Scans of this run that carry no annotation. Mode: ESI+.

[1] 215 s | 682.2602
# MZ, INTENSITY
377.0167, 66
549.1807, 92
616.2397, 100
616.7247, 80
622.0308, 97
638.7159, 96
673.7355, 72

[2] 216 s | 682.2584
# MZ, INTENSITY
120.0794, 69
483.1562, 77
492.1613, 55
549.1967, 74
556.1912, 71
579.6351, 44
615.7408, 58
616.7281, 49
630.2269, 56
638.7236, 66
639.2360, 55
673.7392, 70
674.2355, 100

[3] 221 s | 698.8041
# MZ, INTENSITY
90.0549, 3
120.0793, 58
121.0826, 10
159.0756, 4
177.0858, 100
178.0883, 7
207.1119, 6
235.1073, 10
240.1326, 5
268.1317, 4
295.1415, 4
306.1366, 4
324.1541, 32
325.1529, 7
337.1515, 4
352.1609, 4
354.1795, 6
382.1736, 10
439.1884, 3
497.2007, 8
498.2046, 3
512.1941, 3
520.7032, 3
528.2437, 4
537.2179, 3
577.2276, 3
610.7420, 7
611.2534, 9
612.2419, 5
637.7419, 3
644.0114, 4
645.7404, 3
654.2579, 4
654.7577, 9
655.2604, 3
698.7966, 3

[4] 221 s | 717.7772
# MZ, INTENSITY
120.0797, 35
177.0852, 69
235.1082, 26
325.1595, 32
469.6622, 70
470.1662, 29
497.2014, 19
527.6788, 44
535.1993, 19
542.1772, 18
584.2003, 32
592.1257, 18
630.2228, 20
639.2314, 19
649.1921, 19
659.2286, 19
664.7335, 20
673.2180, 22
673.7372, 18
682.2455, 100
682.7394, 57
683.2519, 21
685.7585, 30
708.7546, 50
709.2591, 46
709.7532, 89
710.2686, 19
710.7682, 41
711.2759, 16
712.7614, 32

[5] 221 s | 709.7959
# MZ, INTENSITY
120.0797, 72
177.0861, 100
178.0892, 4
199.0667, 6
217.0977, 7
235.1075, 12
268.1337, 4
324.1521, 33
325.1548, 7
337.1519, 5
346.1378, 15
382.1733, 5
404.1500, 7
493.2004, 4
497.1970, 13
534.2094, 4
534.7017, 5
548.2008, 6
550.2330, 14
551.2326, 6
552.2410, 5
567.7145, 5
612.2200, 4
621.7371, 8
622.2396, 7
622.7375, 8
644.0048, 4
656.7502, 6
657.2544, 5
665.2493, 7
665.7537, 8
666.2616, 6
679.2744, 7
683.2541, 4
700.7732, 16
701.2871, 6

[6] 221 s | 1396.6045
# MZ, INTENSITY
528.2348, 6
611.2636, 10
657.2864, 25
658.2762, 6
740.2820, 27
741.2755, 13
786.3295, 8
852.3232, 12
869.3276, 34
870.3422, 14
926.3511, 30
1015.3961, 10
1045.4310, 10
1073.4165, 100
1074.4192, 55
1075.4143, 15
1192.4961, 6
1203.4622, 8
1220.4900, 76
1221.4856, 32
1222.4889, 14
1223.5061, 7
1225.4476, 6
1307.5239, 27
1308.4271, 7
1308.5258, 26
1309.5112, 6
1378.4908, 6
1378.5569, 12
1379.5514, 16

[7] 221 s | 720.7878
# MZ, INTENSITY
120.0792, 3
177.0861, 2
469.6561, 5
615.7191, 2
673.7232, 3
682.2424, 5
682.7473, 2
708.7618, 2
709.2626, 2
717.7596, 100
718.2601, 84
718.7635, 32
719.2609, 16

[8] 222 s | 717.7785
# MZ, INTENSITY
277.2235, 39
469.6611, 54
492.1750, 35
497.1930, 41
527.1780, 82
527.6696, 54
584.2299, 31
584.6890, 84
585.1972, 56
609.2492, 34
622.0237, 51
673.7331, 72
674.2191, 52
682.2412, 97
682.7312, 79
684.2411, 30
691.8428, 30
708.7540, 59
709.7602, 100
710.2444, 38
710.7552, 68
715.4069, 32

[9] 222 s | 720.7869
# MZ, INTENSITY
72.0809, 2
120.0804, 3
177.0860, 3
235.1089, 3
469.6655, 4
492.4998, 3
527.1779, 6
527.6680, 4
528.1783, 3
584.6946, 4
585.1818, 2
654.8514, 3
673.2340, 4
682.2495, 6
682.7427, 6
687.2464, 2
687.7487, 3
708.3957, 2
709.7394, 4
710.2648, 3
711.7616, 2
717.7602, 77
718.2568, 100
718.7579, 64
719.2512, 21

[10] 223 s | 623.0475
# MZ, INTENSITY
290.9250, 5
331.9510, 9
351.9595, 6
393.9743, 15
395.9637, 5
413.9786, 9
415.9743, 13
455.9867, 15
457.9820, 5
475.9946, 23
477.9899, 33
478.9921, 6
540.0054, 100
541.0073, 12
558.0162, 24

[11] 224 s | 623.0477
# MZ, INTENSITY
120.0805, 7
331.9538, 8
393.9697, 17
413.9764, 8
415.9732, 11
455.9898, 14
457.9824, 7
475.9922, 22
477.9889, 36
540.0062, 100
541.0069, 13
558.0189, 36

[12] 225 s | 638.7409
# MZ, INTENSITY
120.0783, 66
166.0867, 21
177.1051, 11
265.0690, 11
313.1730, 10
382.1702, 21
448.6564, 14
454.1314, 11
483.1530, 9
483.6544, 10
485.4585, 9
491.6519, 32
505.6692, 16
518.5057, 9
542.1877, 31
542.6842, 14
556.1921, 13
556.6957, 14
565.1919, 100
565.6936, 45
566.7079, 13
602.0342, 13
622.0411, 10
629.7212, 28
630.2102, 27
630.7195, 26
631.2043, 14
634.1909, 11
635.1968, 11

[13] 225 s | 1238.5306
# MZ, INTENSITY
288.1404, 5
497.1994, 6
611.2400, 6
612.2366, 6
628.2579, 14
629.2560, 5
692.2668, 4
740.2832, 42
741.2810, 19
742.2941, 10
842.3317, 6
852.2984, 10
857.3455, 4
858.3212, 4
869.3264, 51
870.3347, 23
871.3213, 8
909.3290, 6
910.3325, 5
926.3522, 44
927.3529, 24
928.3655, 6
971.3788, 12
1045.4241, 13
1046.4390, 6
1047.4237, 5
1055.4117, 4
1056.4252, 6
1073.4178, 100
1074.3396, 4
1074.4207, 58
1075.4285, 27
1076.4243, 4
1220.4979, 9
1221.4830, 11
1222.4852, 5

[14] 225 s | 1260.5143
# MZ, INTENSITY
644.0122, 100

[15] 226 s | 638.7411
# MZ, INTENSITY
120.0800, 72
121.0831, 10
166.0826, 24
337.1561, 16
430.4762, 7
432.1346, 12
440.1384, 14
454.1352, 15
482.6501, 17
483.1534, 22
492.1522, 7
497.1889, 7
505.1621, 30
505.6637, 7
542.1833, 29
542.6949, 21
543.1725, 8
557.1913, 8
565.1890, 100
565.6882, 68
566.1934, 34
566.6846, 10
568.1857, 9
602.0248, 11
616.2206, 17
630.2227, 38
630.7250, 10
631.2020, 12

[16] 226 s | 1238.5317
# MZ, INTENSITY
382.1734, 7
499.2173, 6
500.2511, 5
611.2424, 17
628.2621, 7
629.2545, 7
722.2925, 6
740.2910, 62
741.2903, 19
742.2726, 8
743.3043, 5
851.3202, 5
852.3043, 15
853.3013, 5
869.3267, 48
870.3288, 28
871.3364, 9
891.3318, 5
909.3287, 9
926.3500, 44
927.3552, 17
971.3542, 7
971.3960, 7
972.3792, 5
1045.4293, 13
1046.4384, 16
1048.4301, 8
1055.4143, 6
1073.4171, 100
1074.4209, 47
1075.4233, 25
1076.4302, 7
1220.4807, 9
1221.4924, 7
1222.4539, 8

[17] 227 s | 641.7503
# MZ, INTENSITY
120.0802, 12
454.1396, 5
456.9719, 6
464.9988, 6
482.6650, 5
542.6846, 6
556.1919, 8
565.1863, 37
565.6950, 26
566.1906, 7
566.2470, 5
566.6927, 7
630.2213, 9
630.7161, 9
638.7252, 100
639.2228, 59
639.7227, 52
640.2267, 29

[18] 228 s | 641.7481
# MZ, INTENSITY
115.0395, 17
282.9041, 20
408.9577, 24
532.8482, 17
556.0210, 20
565.1916, 29
602.0161, 37
638.7240, 100
639.2287, 49
639.7271, 22
640.2216, 33

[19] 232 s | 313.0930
# MZ, INTENSITY
65.0387, 2
68.0486, 2
92.0490, 30
108.0432, 58
109.0472, 3
110.0596, 4
125.0605, 2
127.0490, 4
139.0370, 3
140.0453, 2
141.0531, 7
154.0593, 11
155.0670, 7
156.0104, 21
156.0752, 100
157.0785, 7
173.0577, 13
218.0210, 6
230.0801, 3
245.1008, 9
311.0801, 5

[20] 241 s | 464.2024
# MZ, INTENSITY
112.0752, 10
137.0573, 25
143.0498, 18
175.0737, 7
203.0688, 100
204.0741, 15
288.1592, 72
289.1608, 15
293.1352, 5
380.8875, 5
388.8890, 8

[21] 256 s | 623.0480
# MZ, INTENSITY
331.9498, 8
333.9445, 5
393.9702, 13
395.9662, 5
413.9755, 15
415.9713, 12
455.9839, 15
457.9869, 5
475.9940, 23
477.9903, 45
478.9869, 6
540.0077, 100
541.0125, 9
558.0159, 36

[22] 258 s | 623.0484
# MZ, INTENSITY
289.9421, 5
329.9586, 4
331.9528, 7
351.9597, 5
393.9719, 20
413.9758, 11
415.9732, 14
455.9869, 15
457.9792, 4
475.9910, 18
477.9890, 37
478.9906, 5
540.0045, 100
541.0092, 15
558.0170, 27

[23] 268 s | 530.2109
# MZ, INTENSITY
134.9463, 3
136.9203, 47
138.9173, 3
154.9301, 28
172.9406, 17
177.9458, 16
179.9427, 4
195.9580, 25
197.1340, 2
213.9624, 6
253.1950, 3
256.9738, 2
309.1517, 4
323.0131, 3
327.1603, 9
345.1791, 4
346.1777, 3
363.1836, 12
381.1919, 3
407.1192, 54
408.1230, 14
409.1177, 6
420.9696, 3
425.1316, 56
426.1380, 16
443.1412, 100
444.1428, 19
445.1433, 8
461.1510, 5

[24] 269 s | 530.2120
# MZ, INTENSITY
56.9656, 5
117.9954, 6
136.9207, 45
154.9296, 16
159.0485, 5
172.9401, 16
177.9473, 35
190.9485, 7
195.9565, 16
253.1939, 7
327.1585, 11
345.1716, 13
369.9043, 5
400.9802, 5
407.1185, 44
408.1144, 13
409.1141, 5
425.1296, 55
426.1314, 9
443.1402, 100
444.1438, 26
445.1474, 8
461.1550, 7

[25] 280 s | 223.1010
# MZ, INTENSITY
65.0375, 8
67.0541, 6
71.0483, 23
79.0517, 9
83.0461, 6
84.9593, 5
93.0337, 16
93.0683, 12
95.0828, 7
96.0525, 6
105.0674, 7
107.0072, 5
107.0474, 20
108.0561, 8
111.0438, 5
113.0219, 9
119.0837, 5
121.0267, 36
121.0625, 13
123.0428, 12
124.0514, 6
134.0341, 7
135.0431, 47
135.0780, 6
136.0456, 6
139.0376, 85
140.0413, 8
145.0626, 6
152.0451, 55
153.0515, 41
153.0882, 11
154.0559, 7
163.0738, 28
177.0885, 6
181.0842, 100
182.0886, 9

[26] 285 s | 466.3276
# MZ, INTENSITY
76.0376, 25
81.0705, 10
107.0849, 20
109.1003, 12
119.0847, 21
121.1007, 13
145.0987, 22
147.1167, 17
157.1045, 12
158.0796, 36
159.1161, 33
171.1130, 10
173.1256, 12
198.1098, 13
199.1453, 38
200.1557, 11
201.1626, 11
209.1307, 34
210.1346, 12
211.1444, 27
213.1625, 36
215.1738, 12
225.1607, 19
227.1425, 35
227.1775, 25
229.1581, 13
241.1605, 16
241.1951, 20
295.2068, 12
295.2432, 11
319.2404, 50
320.2500, 12
337.2500, 98
338.2550, 20
412.2832, 100
413.2874, 45

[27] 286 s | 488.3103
# MZ, INTENSITY
413.2700, 61
453.2746, 17
470.2814, 100
471.3006, 17

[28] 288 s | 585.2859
# MZ, INTENSITY
174.0922, 3
189.1004, 4
227.1168, 3
239.1187, 3
241.1339, 7
267.1129, 19
268.1179, 4
269.1287, 6
281.1292, 4
282.1101, 14
283.1446, 4
285.1221, 64
286.1273, 25
287.1367, 36
288.1453, 4
299.1382, 100
300.1430, 18
301.1486, 15
412.2002, 5
435.1854, 3
436.1984, 5
456.1917, 4
477.1985, 4
490.2101, 8
491.2112, 3
495.2139, 6
508.2236, 11
509.2239, 3
524.2561, 3
525.2462, 3
532.2156, 3
550.2320, 12
551.2375, 5
568.2440, 53
569.2471, 22
570.2454, 4

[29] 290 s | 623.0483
# MZ, INTENSITY
331.9537, 8
351.9649, 5
353.9505, 6
373.9636, 5
393.9676, 18
413.9762, 14
415.9746, 12
455.9878, 21
475.9911, 23
477.9880, 37
478.9872, 6
540.0071, 100
541.0077, 12
558.0178, 27

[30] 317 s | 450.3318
# MZ, INTENSITY
76.0385, 24
85.0646, 21
95.0854, 25
107.0845, 33
109.1010, 15
119.0845, 26
121.1000, 33
133.1007, 31
135.1151, 21
145.0996, 19
147.1161, 35
149.1313, 19
157.1004, 14
158.0800, 46
159.1152, 30
161.1327, 25
173.1320, 18
175.1464, 49
177.1276, 29
185.1308, 19
187.1471, 20
189.1263, 19
189.1603, 17
199.1477, 31
201.1627, 71
213.1641, 19
215.1792, 44
238.1394, 15
254.1995, 17
255.2073, 17
321.2572, 51
322.2596, 17
339.2661, 100
340.2679, 17
414.3002, 93
415.3039, 36

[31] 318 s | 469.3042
# MZ, INTENSITY
112.9901, 10
201.1596, 10
319.2053, 9
339.2668, 14
397.2690, 10
411.1674, 10
414.3006, 100
454.2878, 39

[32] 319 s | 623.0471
# MZ, INTENSITY
125.9920, 5
289.9410, 6
290.9258, 4
331.9536, 8
351.9621, 4
352.9444, 5
393.9700, 21
413.9762, 11
415.9745, 9
455.9873, 14
457.9798, 5
475.9922, 18
477.9910, 32
540.0055, 100
541.0049, 14
558.0159, 26

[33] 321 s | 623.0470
# MZ, INTENSITY
125.9909, 4
289.9441, 5
290.9273, 5
309.9501, 4
331.9553, 8
333.9485, 4
351.9608, 9
393.9689, 20
395.9627, 5
413.9746, 14
415.9737, 12
455.9884, 17
475.9951, 21
477.9890, 29
478.9925, 6
540.0054, 100
541.0110, 12
558.0166, 35
602.0227, 4

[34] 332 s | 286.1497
# MZ, INTENSITY
69.0679, 6
81.0556, 3
86.0957, 4
91.0545, 5
98.9807, 2
103.0513, 5
105.0317, 2
112.0792, 4
115.0534, 100
116.0563, 4
117.0684, 4
122.0938, 2
135.0425, 69
136.0442, 4
140.9158, 2
143.0477, 72
144.0512, 8
150.0896, 3
151.0947, 4
158.9254, 3
159.0414, 10
171.0423, 40
171.1523, 3
173.0584, 8
180.9408, 3
201.0529, 100
202.0565, 8

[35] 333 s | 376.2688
# MZ, INTENSITY
149.0086, 13
208.1476, 6
209.1302, 27
210.1073, 14
218.1243, 5
275.1767, 20
292.2017, 47
293.1879, 64
294.1901, 22
302.1858, 100
303.1865, 23
312.9070, 6
358.2446, 16

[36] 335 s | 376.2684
# MZ, INTENSITY
108.0421, 3
124.0847, 4
125.0697, 24
126.0541, 13
134.0718, 4
135.0547, 4
191.1195, 6
192.1001, 4
208.1430, 20
209.1278, 78
210.1137, 5
210.1278, 7
211.1266, 4
218.1282, 31
219.1116, 11
220.1192, 2
228.1027, 2
274.1914, 5
275.1739, 58
276.1768, 12
292.2002, 89
293.1879, 47
294.1910, 9
302.1850, 100
303.1897, 16
343.2249, 3
358.2469, 11
359.2453, 2

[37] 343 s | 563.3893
# MZ, INTENSITY
466.5078, 100

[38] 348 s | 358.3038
# MZ, INTENSITY
84.0810, 4
85.0275, 100
86.0287, 6
144.1007, 14
247.9096, 4
299.2207, 7

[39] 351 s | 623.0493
# MZ, INTENSITY
289.9434, 5
331.9535, 6
351.9587, 7
353.9529, 8
373.9661, 5
393.9740, 14
395.9648, 5
413.9760, 12
415.9710, 13
455.9866, 23
457.9803, 6
475.9919, 17
477.9890, 38
540.0052, 100
541.0126, 10
558.0153, 33

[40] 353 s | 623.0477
# MZ, INTENSITY
331.9530, 8
351.9601, 6
352.9458, 6
373.9643, 5
393.9689, 16
395.9671, 7
413.9745, 13
415.9781, 12
455.9872, 18
457.9827, 8
475.9936, 18
477.9904, 38
478.9861, 5
540.0064, 100
541.0097, 16
558.0150, 40

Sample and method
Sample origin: Homo sapiens
Instrument: maXis
Preparation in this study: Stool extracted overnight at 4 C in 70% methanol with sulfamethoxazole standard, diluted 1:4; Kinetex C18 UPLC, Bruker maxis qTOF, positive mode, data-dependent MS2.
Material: blood serum
Clinical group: inflammatory bowel disease
Study: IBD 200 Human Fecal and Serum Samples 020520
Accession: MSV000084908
